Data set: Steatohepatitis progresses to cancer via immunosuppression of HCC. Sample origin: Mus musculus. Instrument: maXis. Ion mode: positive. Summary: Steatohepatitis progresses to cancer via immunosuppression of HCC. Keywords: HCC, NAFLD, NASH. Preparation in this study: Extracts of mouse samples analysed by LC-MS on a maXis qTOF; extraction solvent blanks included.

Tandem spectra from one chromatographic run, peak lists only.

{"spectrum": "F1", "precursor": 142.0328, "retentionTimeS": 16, "peaks": {"81.0320": 51, "81.0442": 40, "101.0067": 35, "102.0132": 26, "111.0027": 137, "116.9803": 34, "118.9706": 42, "119.0187": 146, "119.0385": 42, "120.0172": 42, "120.9748": 26, "124.0253": 519, "125.0249": 222, "126.0237": 34, "132.0462": 51, "142.0326": 999}}

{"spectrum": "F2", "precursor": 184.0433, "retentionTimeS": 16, "peaks": {"76.9880": 38, "98.9710": 170, "101.0049": 160, "111.0072": 60, "114.8925": 264, "119.0166": 302, "119.9886": 44, "124.0251": 75, "125.0192": 72, "137.0314": 299, "138.0959": 94, "143.0160": 195, "158.0096": 66, "160.0420": 69, "161.0209": 145, "164.9714": 94, "173.8189": 41, "173.8787": 44, "179.0155": 79, "179.0372": 999, "181.0447": 113}}

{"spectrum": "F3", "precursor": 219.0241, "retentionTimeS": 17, "peaks": {"84.0786": 37, "90.9743": 24, "104.1023": 17, "115.0504": 22, "122.1173": 25, "129.1028": 40, "133.0597": 39, "143.0191": 25, "145.0174": 30, "147.0105": 22, "147.0779": 19, "148.0145": 20, "149.9940": 35, "150.0115": 20, "173.0229": 20, "175.0408": 21, "177.0224": 51, "177.0596": 58, "190.0550": 33, "201.1159": 24, "201.1412": 20, "219.0248": 999}}

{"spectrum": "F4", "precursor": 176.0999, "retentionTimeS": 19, "peaks": {"87.0430": 32, "98.0590": 28, "112.0741": 34, "113.0699": 213, "114.0554": 21, "115.0856": 39, "116.0686": 141, "129.1013": 20, "130.0945": 52, "133.0951": 22, "140.0670": 25, "158.0885": 43, "159.0741": 999, "160.0803": 37, "176.0989": 759}}

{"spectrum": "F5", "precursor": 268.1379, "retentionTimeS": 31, "peaks": {"84.0797": 26, "110.0699": 180, "127.0376": 25, "132.0990": 115, "136.0622": 64, "137.0432": 999, "138.0426": 87, "152.0514": 21, "156.0764": 25, "163.0593": 21, "178.1216": 24}}

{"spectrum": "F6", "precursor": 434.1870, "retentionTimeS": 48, "peaks": {"127.0850": 59, "134.0656": 25, "136.0643": 31, "147.0726": 29, "169.0986": 55, "199.0587": 26, "201.0669": 91, "216.7749": 25, "217.0827": 27, "225.2428": 29, "257.2052": 45, "273.1391": 33, "323.1529": 86, "374.1552": 27, "375.3460": 26, "392.1694": 47, "395.2428": 24, "414.1931": 31, "417.1928": 33, "425.1951": 33, "432.2461": 110, "434.1859": 999}}

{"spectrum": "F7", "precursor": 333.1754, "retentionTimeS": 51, "peaks": {"84.0807": 524, "112.0738": 220, "129.1032": 614, "130.0456": 197, "130.0844": 170, "133.0573": 627, "144.0791": 179, "147.0769": 363, "173.1262": 703, "183.1135": 502, "198.0860": 242, "199.0694": 229, "200.1352": 659, "201.1208": 802, "211.0633": 175, "228.1292": 399, "229.1436": 215, "293.0291": 251, "331.0994": 184, "331.1703": 291, "331.2306": 999, "333.1777": 596}}

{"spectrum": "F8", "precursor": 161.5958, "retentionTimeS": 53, "peaks": {"98.9753": 70, "116.0705": 151, "118.0742": 111, "120.0785": 999, "121.0792": 131, "123.0710": 53, "125.0803": 94, "127.0265": 115, "130.0953": 151, "131.0884": 102, "134.0677": 201, "139.0810": 135, "142.9588": 82, "144.9818": 65, "145.0506": 115, "146.0732": 106, "153.0818": 328, "156.0075": 61}}

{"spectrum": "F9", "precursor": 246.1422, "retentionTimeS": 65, "peaks": {"86.0955": 332, "99.9774": 130, "113.1123": 144, "116.0681": 175, "118.0822": 188, "129.0989": 192, "141.1011": 298, "147.1098": 171, "157.0896": 157, "162.0549": 127, "166.0832": 144, "187.1013": 140, "195.0556": 123, "200.1023": 175, "201.1330": 113, "218.0378": 120, "227.1322": 120, "228.1450": 133, "230.1028": 284, "236.1708": 116, "240.1272": 113, "246.1391": 999}}

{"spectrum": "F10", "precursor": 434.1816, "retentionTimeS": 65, "peaks": {"84.0798": 41, "99.0387": 42, "110.0971": 31, "119.0316": 34, "120.0814": 41, "133.0123": 30, "133.0532": 36, "137.0443": 999, "138.0420": 61, "147.0711": 33, "159.0603": 33, "169.0964": 75, "222.1587": 35, "269.0866": 130, "289.1629": 41, "297.6758": 38, "316.8860": 36, "333.1640": 32, "416.1766": 35, "423.1590": 50, "432.2440": 216, "432.2787": 181}}

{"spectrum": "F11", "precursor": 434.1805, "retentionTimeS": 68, "peaks": {"86.0948": 36, "115.0629": 53, "127.0847": 38, "128.1014": 30, "133.0605": 39, "137.0440": 999, "138.0477": 82, "159.0547": 36, "163.9792": 35, "169.0960": 177, "172.1444": 34, "186.1236": 40, "187.1046": 38, "201.0655": 77, "269.0854": 143, "323.1526": 63, "374.1675": 44, "392.1817": 33, "409.0757": 32, "412.0645": 38, "416.1808": 34, "432.2459": 158}}

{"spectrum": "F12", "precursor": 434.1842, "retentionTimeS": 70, "peaks": {"129.0981": 76, "134.0532": 39, "137.0430": 189, "138.0464": 55, "166.0824": 53, "169.0927": 118, "201.0674": 120, "201.1195": 39, "203.1325": 51, "227.1041": 40, "247.0040": 40, "257.1454": 51, "257.1968": 62, "269.0866": 71, "269.2032": 41, "277.0518": 41, "288.1098": 47, "392.1771": 93, "416.1665": 46, "432.2012": 86, "432.2787": 43, "434.1871": 999}}

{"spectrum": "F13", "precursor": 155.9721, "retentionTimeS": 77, "peaks": {"86.0967": 90, "90.9480": 80, "100.9421": 42, "111.9838": 257, "119.0246": 87, "120.0777": 84, "126.0863": 77, "129.9939": 157, "132.9308": 116, "132.9554": 999, "136.9280": 74, "137.0222": 74, "138.0165": 77, "139.1151": 74, "141.9595": 67, "142.9550": 209, "143.9526": 71, "148.0005": 67, "148.9705": 71, "150.9662": 626, "155.9714": 896}}

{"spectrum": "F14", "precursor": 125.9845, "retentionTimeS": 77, "peaks": {"84.9592": 999, "117.9298": 32, "120.9781": 74}}

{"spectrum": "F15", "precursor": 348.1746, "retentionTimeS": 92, "peaks": {"86.0953": 678, "148.0551": 310, "149.0591": 228, "155.1162": 216, "171.1485": 648, "173.1281": 611, "175.1132": 318, "187.1409": 380, "199.1409": 573, "200.1378": 736, "201.0856": 257, "215.1355": 999, "219.1282": 231, "228.1271": 350, "229.1197": 275, "231.0935": 406, "235.0867": 280, "247.1260": 543, "303.1043": 213, "330.1679": 660, "346.1717": 350, "346.1989": 593}}

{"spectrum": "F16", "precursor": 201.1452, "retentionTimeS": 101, "peaks": {"86.0952": 999, "87.0986": 104, "110.0675": 38, "116.9810": 30, "129.1016": 43, "133.0937": 30, "141.1371": 39, "146.8929": 31, "156.0756": 106, "156.1097": 79, "158.0809": 36, "175.1166": 358, "176.1185": 43, "178.1170": 57, "180.0452": 30, "180.1055": 35, "182.0810": 65, "185.0959": 47, "195.0817": 40, "199.1076": 39, "199.1785": 55, "201.1449": 558}}

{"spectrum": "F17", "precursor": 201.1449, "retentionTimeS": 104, "peaks": {"84.0472": 23, "86.0953": 999, "87.0997": 38, "98.9725": 30, "110.0693": 56, "116.0730": 40, "120.0792": 45, "129.0999": 45, "130.0981": 26, "144.0989": 28, "156.0741": 42, "156.1125": 93, "157.1054": 33, "158.0910": 63, "175.1173": 425, "177.1158": 33, "178.1201": 32, "183.1095": 25, "199.1771": 33, "201.1446": 434}}

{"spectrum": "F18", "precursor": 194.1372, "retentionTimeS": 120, "peaks": {"82.0646": 43, "84.0789": 47, "86.0958": 999, "87.0754": 47, "87.0985": 132, "109.9903": 98, "115.0856": 43, "116.0731": 127, "118.0816": 61, "130.0423": 48, "133.0627": 55, "135.0417": 88, "138.0096": 45, "140.0765": 47, "142.9526": 59, "147.1129": 59, "153.0533": 68, "170.1182": 235, "172.0941": 48, "176.1211": 63, "185.0781": 64, "194.1371": 566}}

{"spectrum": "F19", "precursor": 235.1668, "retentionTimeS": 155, "peaks": {"79.0552": 82, "85.0609": 66, "95.0875": 95, "97.0625": 116, "107.0842": 148, "110.0728": 102, "116.0623": 98, "120.0820": 123, "129.1000": 193, "156.8341": 75, "159.1129": 75, "171.1166": 82, "173.1334": 102, "175.1085": 73, "175.1431": 123, "179.0999": 75, "189.0900": 73, "191.1464": 73, "210.9654": 70, "215.1435": 91, "217.1539": 109, "235.1667": 999}}

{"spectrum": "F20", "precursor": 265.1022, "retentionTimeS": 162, "peaks": {"95.0628": 51, "119.0729": 27, "120.0787": 77, "121.0791": 36, "136.0762": 27, "137.0486": 35, "145.0054": 25, "160.0444": 31, "164.0758": 68, "173.0721": 25, "184.0580": 44, "185.0868": 31, "185.1643": 32, "194.1170": 32, "233.0972": 27, "240.1090": 34, "251.1326": 26, "252.0862": 30, "260.8367": 40, "263.0618": 25, "263.1548": 36, "265.1005": 999}}

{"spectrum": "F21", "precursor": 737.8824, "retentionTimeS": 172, "peaks": {"120.0775": 159, "129.0999": 175, "136.0783": 195, "167.0796": 116, "197.1263": 119, "200.1392": 116, "212.1037": 104, "213.0862": 101, "258.1027": 108, "300.1578": 92, "313.1512": 105, "354.1642": 120, "379.1585": 96, "512.2545": 111, "729.8643": 91, "734.3685": 199, "734.8625": 128, "735.3501": 371, "735.7045": 96, "735.8558": 143, "736.3602": 213, "737.8806": 999}}

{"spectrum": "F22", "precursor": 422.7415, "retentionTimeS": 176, "peaks": {"86.0953": 157, "129.1017": 38, "130.0851": 43, "141.0996": 33, "147.1111": 178, "156.0993": 66, "199.0695": 46, "200.1410": 36, "201.1214": 999, "202.1239": 87, "226.0802": 61, "229.1153": 371, "230.1206": 36, "244.0907": 125, "260.1950": 68, "357.1757": 57, "358.1624": 41, "365.2275": 49, "405.2246": 40, "413.7366": 47, "414.2316": 44, "422.7418": 570}}

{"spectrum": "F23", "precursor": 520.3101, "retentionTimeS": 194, "peaks": {"86.0950": 999, "110.0703": 248, "120.0785": 681, "129.1013": 391, "136.0716": 270, "143.1154": 833, "171.1102": 685, "201.1225": 427, "204.1323": 409, "213.1557": 243, "227.0988": 254, "270.1760": 875, "300.1607": 285, "318.1729": 519, "329.1808": 259, "340.1864": 281, "383.2636": 734, "384.2673": 250, "435.2554": 265, "517.2455": 243, "518.2789": 305, "520.3151": 886}}

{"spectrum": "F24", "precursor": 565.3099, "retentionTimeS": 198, "peaks": {"86.0961": 999, "120.0793": 861, "136.0716": 268, "157.0970": 165, "158.0889": 198, "175.1175": 300, "187.0837": 189, "197.1246": 219, "201.1198": 248, "209.0860": 185, "215.1354": 241, "229.1516": 329, "261.1451": 171, "263.1329": 374, "265.1204": 176, "405.2174": 176, "443.2298": 174, "546.2787": 216, "562.2756": 381, "562.3315": 219, "563.2860": 462, "563.7910": 203}}

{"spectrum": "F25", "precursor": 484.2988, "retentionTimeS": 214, "peaks": {"84.0791": 50, "86.0938": 89, "87.0981": 59, "110.0710": 59, "116.0676": 73, "120.0791": 82, "130.0607": 52, "136.0742": 56, "143.1174": 49, "156.0708": 43, "171.1003": 46, "189.0683": 50, "197.1264": 61, "201.1165": 45, "438.2940": 68, "457.2641": 48, "466.2889": 51, "476.2339": 62, "481.3008": 57, "482.2283": 56, "482.2795": 94, "484.2994": 999}}

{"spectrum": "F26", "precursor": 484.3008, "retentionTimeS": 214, "peaks": {"84.0786": 61, "86.0958": 132, "110.0701": 125, "116.0679": 73, "120.0818": 88, "129.1024": 46, "130.0575": 46, "156.0768": 119, "159.0885": 53, "201.1226": 74, "257.1805": 46, "259.1418": 54, "261.1570": 54, "275.1074": 48, "301.2019": 50, "438.2898": 83, "482.2216": 47, "482.2529": 51, "482.2913": 136, "482.3243": 58, "482.7150": 54, "484.2987": 999}}

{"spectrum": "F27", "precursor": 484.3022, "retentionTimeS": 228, "peaks": {"86.0952": 396, "110.0693": 240, "112.0837": 74, "120.0827": 135, "129.1013": 100, "132.1005": 77, "136.0745": 95, "167.1132": 75, "221.0991": 68, "229.1252": 70, "243.1244": 74, "249.1577": 68, "271.0609": 70, "349.1349": 84, "351.6726": 70, "423.1958": 72, "428.2266": 82, "439.2851": 89, "464.2124": 79, "474.6811": 70, "482.2725": 110, "484.2998": 999}}

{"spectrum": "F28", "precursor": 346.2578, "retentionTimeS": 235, "peaks": {"86.0960": 193, "116.0684": 130, "120.0777": 160, "126.0891": 190, "139.0735": 100, "193.1313": 115, "215.1511": 106, "228.1407": 112, "240.9805": 127, "242.1534": 106, "249.1644": 100, "255.1195": 172, "269.1863": 121, "273.1908": 130, "293.2051": 211, "301.1144": 311, "323.1698": 100, "328.2466": 160, "332.6673": 112, "339.1201": 103, "344.2367": 136, "346.2553": 999}}

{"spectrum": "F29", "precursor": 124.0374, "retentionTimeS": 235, "peaks": {"79.0543": 28, "124.0374": 999}}

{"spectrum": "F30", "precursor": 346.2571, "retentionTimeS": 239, "peaks": {"86.0965": 134, "113.0576": 176, "113.1036": 102, "118.0610": 105, "155.0977": 102, "159.0934": 122, "168.0812": 88, "199.1829": 88, "209.1118": 95, "211.1293": 95, "212.1602": 102, "228.1231": 91, "232.1464": 100, "234.1156": 86, "257.1189": 119, "293.2111": 124, "303.1334": 114, "305.1652": 98, "336.1462": 100, "344.1703": 124, "344.2012": 93, "346.2554": 999}}

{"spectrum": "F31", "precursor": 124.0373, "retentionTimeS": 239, "peaks": {"113.9598": 41, "124.0379": 999}}

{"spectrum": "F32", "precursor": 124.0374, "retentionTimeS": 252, "peaks": {"99.9497": 79, "124.0371": 999}}

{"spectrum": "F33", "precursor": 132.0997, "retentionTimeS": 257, "peaks": {"86.0956": 999, "90.9475": 98, "113.9586": 78, "132.1001": 494}}

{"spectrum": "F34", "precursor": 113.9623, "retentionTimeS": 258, "peaks": {"83.0614": 93, "90.9460": 156, "113.9622": 999}}

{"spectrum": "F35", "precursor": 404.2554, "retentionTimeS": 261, "peaks": {"105.0754": 518, "120.0763": 721, "121.0985": 573, "159.1091": 536, "160.1307": 712, "165.1089": 425, "175.1417": 601, "213.1601": 435, "217.1391": 453, "223.1531": 555, "245.1316": 361, "245.1595": 999, "247.1472": 675, "273.2108": 509, "285.1856": 370, "333.2139": 786, "351.2306": 675, "353.2518": 555, "369.2434": 462, "371.2557": 684, "387.2353": 388, "402.2386": 416}}

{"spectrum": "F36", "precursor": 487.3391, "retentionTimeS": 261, "peaks": {"109.0972": 297, "120.0822": 207, "149.1298": 400, "150.0565": 202, "173.1337": 289, "187.1046": 228, "201.1640": 250, "215.1416": 370, "275.1654": 198, "349.1548": 207, "441.3274": 375, "445.2512": 198, "451.2762": 276, "453.3318": 194, "457.3344": 220, "463.2742": 336, "469.3330": 599, "484.2786": 629, "484.3154": 319, "485.2238": 211, "485.2839": 999, "487.3344": 560}}

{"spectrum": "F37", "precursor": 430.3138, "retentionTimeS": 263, "peaks": {"118.0833": 999, "120.0801": 97, "137.0456": 56, "145.0473": 54, "171.1250": 79, "182.0867": 55, "184.0709": 70, "194.0915": 54, "258.1251": 55, "259.1954": 55, "264.1790": 56, "309.2090": 65, "365.2426": 73, "378.1165": 56, "386.1915": 65, "394.1209": 85, "412.2140": 65, "416.2044": 77, "428.1260": 82, "428.2355": 86, "428.2972": 55, "430.3156": 520}}

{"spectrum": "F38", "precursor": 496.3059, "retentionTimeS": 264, "peaks": {"86.0956": 215, "120.0778": 220, "123.0680": 170, "130.0569": 293, "142.1133": 229, "173.1308": 215, "184.0695": 454, "218.1596": 206, "335.2291": 234, "374.2079": 293, "376.2108": 307, "396.2907": 174, "414.3010": 385, "434.3965": 179, "445.2003": 179, "462.2659": 192, "477.2573": 197, "478.2587": 298, "493.3220": 247, "494.2806": 192, "494.3830": 243, "496.3112": 999}}

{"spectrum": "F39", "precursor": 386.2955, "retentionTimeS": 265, "peaks": {"86.0961": 558, "147.1164": 181, "148.1106": 274, "160.1301": 514, "199.1763": 289, "217.1394": 201, "227.1745": 358, "229.1792": 176, "235.0666": 206, "254.1098": 171, "273.2263": 240, "290.2453": 201, "338.7868": 176, "350.2647": 999, "351.2199": 230, "362.1826": 338, "368.2724": 421, "371.2404": 176, "373.8097": 186, "383.9105": 255, "384.2914": 181, "386.2936": 220}}

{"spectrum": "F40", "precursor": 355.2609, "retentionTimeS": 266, "peaks": {"100.0776": 112, "131.0817": 218, "142.1104": 174, "148.0898": 157, "161.1311": 140, "186.1380": 140, "203.0726": 153, "207.1381": 201, "211.1462": 123, "218.9451": 123, "256.1762": 123, "265.1731": 119, "272.1136": 188, "308.1970": 116, "311.6637": 136, "312.0955": 130, "337.2115": 126, "337.2474": 198, "339.0905": 205, "353.1884": 143, "353.2252": 140, "355.2639": 999}}

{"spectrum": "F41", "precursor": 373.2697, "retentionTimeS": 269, "peaks": {"135.0804": 231, "145.1015": 250, "148.0582": 236, "157.1010": 264, "177.1288": 288, "193.1181": 264, "213.1258": 217, "213.1639": 240, "221.1496": 189, "231.1785": 212, "245.1501": 217, "277.1940": 221, "317.1841": 203, "335.2344": 273, "337.2384": 297, "353.2464": 947, "355.2072": 221, "355.2620": 999, "357.3058": 189, "371.1908": 292, "371.2560": 631, "373.2704": 787}}

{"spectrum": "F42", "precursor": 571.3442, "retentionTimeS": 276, "peaks": {"86.0976": 223, "129.1040": 77, "145.0982": 85, "147.1138": 93, "159.1177": 85, "161.1307": 124, "185.1266": 93, "199.1493": 117, "213.1625": 84, "273.1819": 85, "337.2462": 100, "343.2592": 98, "355.2633": 716, "356.2636": 185, "373.2725": 999, "374.2742": 178, "375.2825": 78, "391.2838": 478, "392.2911": 128, "516.1830": 93, "568.3023": 93, "569.3239": 96}}

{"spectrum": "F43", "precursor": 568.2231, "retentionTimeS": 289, "peaks": {"355.2570": 31, "393.2081": 304, "394.2140": 76, "411.2170": 584, "412.2205": 106, "415.2105": 33, "429.2281": 358, "430.2317": 116, "447.2423": 231, "448.2431": 74, "465.2543": 83, "491.1780": 42, "509.1797": 151, "510.1812": 27, "527.1963": 724, "528.2005": 176, "529.1973": 44, "543.1879": 28, "545.2072": 999, "546.2148": 141, "547.2154": 57, "563.2167": 59}}

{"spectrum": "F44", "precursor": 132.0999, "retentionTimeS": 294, "peaks": {"86.0961": 819, "113.9628": 264, "132.0991": 999}}

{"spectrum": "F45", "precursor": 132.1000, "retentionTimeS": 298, "peaks": {"86.0710": 98, "86.0965": 882, "99.0177": 104, "121.0239": 101, "122.0161": 70, "132.0986": 999}}

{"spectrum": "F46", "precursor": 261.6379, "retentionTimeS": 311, "peaks": {"105.0681": 67, "109.0912": 57, "123.0628": 72, "143.0734": 89, "145.0577": 59, "165.0822": 59, "171.1095": 82, "177.0054": 79, "181.0565": 57, "182.0846": 57, "205.0559": 59, "205.1060": 136, "211.0811": 79, "214.1092": 198, "223.1153": 208, "229.0709": 87, "232.1174": 485, "240.1130": 57, "241.1259": 999, "243.1914": 59, "250.1299": 475, "255.1024": 74}}

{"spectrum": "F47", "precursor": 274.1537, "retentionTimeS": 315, "peaks": {"113.9581": 779, "121.0979": 767, "153.1256": 621, "159.1151": 524, "183.0815": 816, "198.1220": 402, "201.1277": 500, "208.0947": 402, "215.1166": 853, "217.0496": 573, "223.1091": 743, "224.1264": 853, "227.1264": 646, "232.1056": 524, "233.1233": 999, "242.1346": 585, "251.1519": 658, "255.1530": 463, "257.0796": 426, "260.1345": 695, "263.1452": 560, "272.1563": 804}}

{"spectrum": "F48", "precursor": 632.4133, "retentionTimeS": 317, "peaks": {"131.0799": 238, "133.0986": 242, "166.0337": 167, "166.0553": 167, "205.1039": 167, "355.2490": 158, "357.1675": 167, "431.2750": 211, "448.2408": 246, "452.1666": 229, "552.7220": 163, "589.2509": 167, "605.3967": 180, "607.2646": 167, "625.2799": 163, "625.4243": 194, "629.3436": 462, "630.0292": 260, "630.1454": 163, "630.3070": 224, "630.3489": 365, "632.4070": 999}}

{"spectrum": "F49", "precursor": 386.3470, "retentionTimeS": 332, "peaks": {"95.0844": 42, "99.0807": 39, "107.0844": 59, "119.0826": 43, "123.0794": 36, "135.1139": 56, "145.0991": 36, "147.1133": 33, "159.1149": 93, "233.2299": 58, "285.1766": 33, "324.1147": 37, "332.2971": 34, "350.3029": 416, "351.3055": 98, "353.2452": 106, "367.3302": 999, "368.3298": 289, "369.3308": 38, "371.2230": 40, "371.2568": 136, "386.3439": 137}}

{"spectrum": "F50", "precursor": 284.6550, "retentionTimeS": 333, "peaks": {"95.0889": 288, "102.0557": 254, "109.1037": 305, "116.0356": 262, "147.0432": 271, "181.0986": 305, "189.0155": 296, "197.1243": 271, "204.0842": 254, "205.1026": 398, "211.1095": 254, "214.1124": 914, "216.0964": 322, "223.1143": 982, "232.1221": 965, "241.1240": 991, "244.1297": 728, "251.1321": 356, "253.1381": 542, "262.1378": 533, "263.0395": 305, "271.1414": 999}}

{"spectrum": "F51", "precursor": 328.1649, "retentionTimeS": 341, "peaks": {"81.0702": 117, "113.0946": 82, "125.0926": 106, "131.0841": 215, "137.0572": 188, "197.1228": 177, "200.0876": 139, "246.0969": 90, "257.1163": 147, "271.1533": 101, "278.1740": 158, "284.1562": 131, "298.7732": 158, "299.1369": 87, "303.6877": 999, "304.1880": 357, "304.6911": 169, "305.6863": 93, "310.1262": 152, "315.1967": 245, "315.6933": 166, "316.6646": 161}}

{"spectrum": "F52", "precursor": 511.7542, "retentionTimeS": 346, "peaks": {"85.0264": 33, "86.0924": 40, "133.1027": 55, "147.1166": 62, "171.1142": 39, "189.0024": 30, "189.1632": 50, "219.0188": 45, "261.0277": 68, "279.0328": 74, "280.0624": 37, "335.0297": 78, "423.3559": 32, "425.0953": 60, "481.0851": 161, "491.2375": 122, "491.3983": 34, "495.2127": 32, "500.2451": 999, "500.7460": 390, "501.2494": 133, "502.2400": 49}}

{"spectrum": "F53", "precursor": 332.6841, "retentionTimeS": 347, "peaks": {"79.0514": 120, "95.0839": 364, "150.0430": 120, "165.0655": 114, "168.0830": 193, "184.0566": 161, "208.0842": 117, "240.1351": 149, "243.1190": 120, "256.1435": 155, "262.1385": 655, "264.1301": 120, "271.1428": 961, "271.7015": 145, "272.1483": 120, "274.1396": 130, "277.2134": 199, "280.1485": 999, "285.2648": 164, "303.1323": 120, "321.1778": 771, "330.1895": 221}}

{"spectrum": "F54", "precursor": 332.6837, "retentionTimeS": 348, "peaks": {"135.1194": 105, "143.0875": 137, "156.0628": 105, "169.1000": 134, "170.0746": 119, "175.1468": 105, "245.1577": 116, "249.1466": 113, "249.1715": 100, "253.1329": 124, "256.1377": 134, "257.1086": 142, "258.1515": 150, "262.1342": 169, "263.0439": 111, "271.1454": 999, "279.2277": 127, "280.1487": 245, "283.1672": 195, "309.6715": 192, "321.1750": 501, "322.1802": 129}}

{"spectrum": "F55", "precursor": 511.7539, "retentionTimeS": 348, "peaks": {"143.1079": 53, "159.1153": 75, "161.1319": 164, "201.0026": 51, "244.0385": 66, "279.0370": 107, "335.0291": 67, "342.2232": 64, "413.3358": 67, "423.3627": 61, "473.2839": 88, "481.0816": 139, "482.0569": 51, "491.2348": 82, "491.7436": 53, "491.9415": 53, "500.1933": 72, "500.2493": 999, "500.7454": 304, "507.2827": 64, "509.2812": 102, "511.7570": 64}}

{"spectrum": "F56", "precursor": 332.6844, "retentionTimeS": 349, "peaks": {"95.0842": 191, "119.0834": 245, "135.0806": 215, "147.1023": 250, "149.0612": 245, "163.1498": 201, "172.1007": 166, "203.1040": 201, "256.1351": 338, "277.2413": 181, "279.1328": 196, "280.1504": 999, "281.1402": 294, "282.8690": 181, "297.2402": 191, "300.6750": 176, "309.6663": 739, "310.1705": 225, "317.7997": 171, "321.1772": 720, "321.6751": 524, "322.1628": 171}}

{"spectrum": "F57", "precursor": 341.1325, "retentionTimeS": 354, "peaks": {"81.0744": 125, "105.0653": 118, "157.1320": 106, "163.0725": 129, "167.0798": 106, "183.0286": 133, "183.1663": 102, "219.1358": 106, "230.1554": 114, "233.1555": 141, "240.0695": 125, "280.2382": 110, "289.0550": 121, "292.0623": 98, "305.2003": 133, "307.2000": 133, "309.1965": 121, "319.6533": 125, "323.6832": 106, "326.1421": 110, "339.2526": 999, "341.1325": 357}}

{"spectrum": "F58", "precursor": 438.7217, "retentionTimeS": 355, "peaks": {"109.1006": 125, "147.1126": 46, "158.9963": 53, "159.1167": 47, "161.1304": 75, "170.9923": 60, "191.1768": 58, "201.1618": 66, "205.1927": 62, "207.0263": 74, "229.1955": 77, "261.0286": 145, "279.0388": 266, "335.0242": 299, "336.0299": 53, "353.0337": 55, "418.2115": 118, "418.7079": 64, "427.2147": 999, "427.7184": 461, "428.2169": 130, "429.2181": 51}}

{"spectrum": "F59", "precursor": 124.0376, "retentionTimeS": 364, "peaks": {"122.9644": 51, "123.0377": 38, "123.0552": 197, "123.1113": 30, "123.9581": 33, "124.0375": 999, "124.0865": 227}}

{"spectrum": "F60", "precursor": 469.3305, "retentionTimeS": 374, "peaks": {"101.0621": 127, "109.1015": 228, "119.0837": 129, "135.1147": 173, "147.1114": 119, "163.1480": 150, "173.1314": 202, "187.1465": 153, "189.1228": 124, "191.1763": 145, "219.1387": 153, "233.1453": 145, "245.1472": 181, "275.1633": 223, "295.2017": 153, "311.1968": 124, "357.2357": 142, "451.3233": 264, "452.3218": 179, "455.3050": 150, "455.3569": 251, "469.3270": 999}}

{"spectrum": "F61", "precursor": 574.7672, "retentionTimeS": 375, "peaks": {"130.0876": 123, "161.1348": 119, "173.1264": 110, "185.1259": 123, "187.1440": 96, "203.1777": 90, "213.0062": 94, "219.0111": 119, "275.0046": 92, "279.0345": 132, "335.0101": 114, "423.3539": 105, "425.0914": 141, "481.0875": 372, "482.0504": 125, "482.0945": 116, "525.2875": 92, "554.2560": 164, "563.2604": 892, "563.7678": 999, "564.2565": 242, "572.3110": 92}}

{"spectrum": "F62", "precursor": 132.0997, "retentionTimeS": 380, "peaks": {"86.0967": 999, "87.0979": 84, "104.0082": 109, "106.0107": 116, "106.0283": 80, "113.9639": 164}}

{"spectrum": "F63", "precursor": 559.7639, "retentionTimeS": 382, "peaks": {"110.9711": 78, "116.0689": 67, "127.0371": 218, "135.1140": 89, "149.1294": 65, "170.9944": 138, "184.0703": 91, "189.1585": 73, "197.0090": 73, "205.1955": 78, "305.0124": 84, "441.5060": 73, "451.0738": 231, "452.0782": 82, "487.2847": 69, "539.2393": 202, "539.7609": 120, "548.2547": 999, "548.7566": 587, "549.2613": 147, "549.7437": 111, "557.3132": 71}}
